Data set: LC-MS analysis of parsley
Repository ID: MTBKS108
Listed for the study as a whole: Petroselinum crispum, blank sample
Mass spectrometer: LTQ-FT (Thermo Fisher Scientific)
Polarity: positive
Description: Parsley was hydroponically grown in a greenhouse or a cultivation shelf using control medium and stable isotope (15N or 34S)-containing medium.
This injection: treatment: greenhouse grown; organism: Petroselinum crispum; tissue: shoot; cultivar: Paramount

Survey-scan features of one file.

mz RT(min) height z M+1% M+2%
463.131 99.88 1.0e5 1 38 33
445.120 99.88 8.7e4 1 36 20
653.577 99.92 1.6e4 - - -
422.233 99.92 1.1e4 - - -
467.303 99.92 1.0e4 - - -
277.147 100.04 1.7e5 1 15 -
367.197 100.04 1.3e5 1 22 -
667.607 100.04 2.9e4 - - -
439.236 100.04 2.8e4 - - -
483.158 100.04 1.0e4 - - -
639.565 100.04 1.0e4 - - -
488.290 100.08 2.0e5 1 34 11
502.306 100.08 1.1e5 1 31 -
712.465 100.08 7.8e4 - - -
268.206 100.08 3.7e4 - - -
558.334 100.08 3.7e4 - - -
959.491 100.08 1.9e4 - - -
566.312 100.13 1.4e5 1 27 -
777.480 100.13 4.7e4 - - -
482.237 100.13 2.2e4 - - -
598.426 100.13 1.3e4 - - -
583.414 100.17 5.7e4 1 52 -
815.436 100.17 5.7e4 - - -
233.120 100.17 4.9e4 - - -
799.460 100.17 4.4e4 - - -
413.221 100.21 4.7e4 - - -
602.426 100.21 2.9e4 - - -
483.272 100.21 2.5e4 - - -
444.263 100.24 1.2e5 1 31 -
758.504 100.24 8.7e4 1 37 -
484.274 100.24 1.6e4 - - -
606.349 100.29 4.1e4 - - -
345.282 100.29 2.8e4 - - -
520.583 100.29 1.7e4 - - -
970.613 100.32 6.1e4 - - -
449.268 100.32 3.9e4 - - -
420.194 100.32 2.4e4 - - -
454.263 100.32 1.7e4 - - -
651.157 100.37 1.2e5 1 32 -
1016.606 100.37 1.1e5 1 59 -
279.144 100.37 5.7e4 - - -
391.177 100.37 4.9e4 - - -
466.289 100.37 4.5e4 - - -
671.371 100.37 4.1e4 - - -
596.324 100.37 3.6e4 - - -
297.155 100.37 3.2e4 - - -
468.389 100.37 3.0e4 - - -
619.432 100.46 9.6e4 1 37 -
562.327 100.46 7.0e4 1 40 -
408.224 100.46 1.7e4 - - -
629.198 100.46 1.5e4 - - -
491.315 100.51 4.4e4 - - -
720.506 100.51 3.8e4 1 44 -
367.263 100.51 3.2e4 - - -
492.316 100.51 2.8e4 - - -
783.581 100.51 1.8e4 - - -
394.244 100.51 1.3e4 - - -
510.290 100.51 1.2e4 - - -
672.376 100.56 2.2e4 - - -
547.601 100.56 2.1e4 - - -
716.440 100.56 2.1e4 - - -
550.331 100.56 1.8e4 - - -
424.364 100.56 1.7e4 - - -
700.462 100.56 1.5e4 - - -
339.159 100.60 5.4e4 - - -
249.206 100.60 5.1e4 - - -
993.511 100.60 4.9e4 - - -
519.302 100.60 2.9e4 - - -
406.243 100.60 1.5e4 - - -
731.436 100.63 9.6e4 1 56 -
866.549 100.63 8.5e4 1 49 -
673.431 100.63 8.2e4 - - -
266.233 100.63 5.8e4 - - -
655.397 100.63 5.0e4 1 47 -
494.307 100.63 2.1e4 - - -
744.485 100.63 2.0e4 - - -
691.442 100.66 1.5e5 1 46 -
747.407 100.66 1.4e5 1 44 14
777.480 100.66 2.7e4 - - -
563.296 100.66 2.2e4 - - -
506.299 100.66 1.4e4 - - -
818.541 100.70 9.1e4 1 49 -
529.390 100.70 6.2e4 - - -
632.404 100.70 3.7e4 - - -
799.454 100.70 3.3e4 - - -
442.026 100.70 2.4e4 - - -
547.400 100.70 2.4e4 - - -
448.253 100.70 1.7e4 - - -
458.382 100.70 1.5e4 - - -
520.360 100.70 1.0e4 - - -
552.333 100.73 5.5e4 - - -
299.702 100.73 3.5e4 - - -
681.174 100.73 1.3e4 - - -
949.482 100.76 1.6e5 1 61 39
352.197 100.76 1.5e4 - - -
831.495 100.76 1.0e4 - - -
631.403 100.83 3.4e4 - - -
283.205 100.83 2.5e4 - - -
380.228 100.83 1.7e4 - - -
287.161 100.83 1.1e4 - - -
759.406 100.86 3.5e4 - - -
534.344 100.86 2.3e4 - - -
421.201 100.89 4.5e4 1 29 -
772.478 100.89 2.9e4 - - -
394.241 100.89 1.3e4 - - -
432.259 100.89 1.2e4 - - -
721.453 100.92 8.3e4 1 40 -
224.186 100.92 1.5e4 - - -
364.235 100.92 1.3e4 - - -
867.483 100.95 7.4e4 1 70 -
559.401 100.95 3.7e4 - - -
743.433 100.95 3.0e4 - - -
716.434 100.95 2.9e4 - - -
336.325 100.95 2.9e4 - - -
518.341 100.95 2.7e4 - - -
198.185 100.95 1.8e4 - - -
534.336 100.95 1.5e4 - - -
348.201 100.95 1.3e4 - - -
889.477 100.98 7.8e4 1 69 -
678.423 100.98 2.6e4 2 77 -
450.270 100.98 2.4e4 - - -
336.202 100.98 1.8e4 - - -
540.303 100.98 1.5e4 - - -
367.263 100.98 1.2e4 - - -
595.292 101.02 4.5e4 - - -
424.307 101.02 3.1e4 - - -
524.311 101.02 1.5e4 - - -
407.280 101.05 2.4e4 - - -
410.240 101.05 2.0e4 - - -
436.253 101.05 1.9e4 - - -
580.329 101.08 8.8e4 1 37 -
552.336 101.08 3.9e4 - - -
602.421 101.08 2.1e4 - - -
582.348 101.08 2.0e4 - - -
583.413 101.11 4.3e4 - - -
628.197 101.11 2.3e4 - - -
392.231 101.11 2.0e4 - - -
438.271 101.11 1.3e4 - - -
518.564 101.11 1.3e4 - - -
378.213 101.11 1.2e4 - - -
464.284 101.11 1.1e4 - - -
406.245 101.14 1.7e4 - - -
536.314 101.14 1.1e4 - - -
733.420 101.17 3.7e4 - - -
656.407 101.17 3.5e4 2 78 -
845.451 101.21 2.0e5 1 62 31
854.517 101.21 5.9e4 1 49 -
501.300 101.21 4.1e4 - - -
840.341 101.21 3.9e4 - - -
639.557 101.21 2.8e4 - - -
301.108 101.21 2.6e4 - - -
473.174 101.21 2.4e4 - - -
426.236 101.21 1.1e4 - - -
355.227 101.25 4.6e4 - - -
280.264 101.25 2.4e4 - - -
518.304 101.25 1.9e4 - - -
565.156 101.30 3.5e4 - - -
632.401 101.30 2.7e4 - - -
492.283 101.38 2.1e4 - - -
434.277 101.38 1.7e4 - - -
810.489 101.42 1.4e5 1 57 -
689.396 101.42 1.0e5 1 40 -
863.517 101.42 5.7e4 1 76 -
634.389 101.42 5.1e4 2 94 -
849.503 101.42 4.5e4 1 61 -
653.570 101.42 2.3e4 - - -
522.294 101.42 2.3e4 - - -
628.190 101.42 2.2e4 - - -
205.195 101.46 1.8e5 1 17 -
375.269 101.46 1.1e5 - - -
271.188 101.46 3.0e4 - - -
392.227 101.46 2.6e4 - - -
450.264 101.46 1.6e4 - - -
618.428 101.50 2.1e5 - - -
795.514 101.50 8.5e4 - - -
405.207 101.50 6.2e4 - - -
503.317 101.50 2.3e4 - - -
601.423 101.54 6.2e4 - - -
612.378 101.54 4.3e4 - - -
505.332 101.54 3.9e4 - - -
745.490 101.59 1.9e5 - - -
583.441 101.59 9.1e4 - - -
785.481 101.59 4.7e4 - - -
422.291 101.59 4.0e4 - - -
283.205 101.59 2.7e4 - - -
639.550 101.59 2.6e4 - - -
767.465 101.64 1.7e5 1 44 -
836.505 101.64 1.1e5 1 39 -
805.472 101.64 9.4e4 - - -
599.411 101.64 9.0e4 - - -
573.331 101.64 6.4e4 - - -
752.222 101.64 4.5e4 2 75 -
312.363 101.64 2.4e4 - - -
267.211 101.69 8.0e4 - - -
550.319 101.69 7.2e4 - - -
391.287 101.69 1.8e4 - - -
643.588 101.73 2.1e5 1 52 21
666.605 101.73 1.9e5 1 58 -
203.180 101.73 1.6e5 - - -
653.577 101.73 6.1e4 - - -
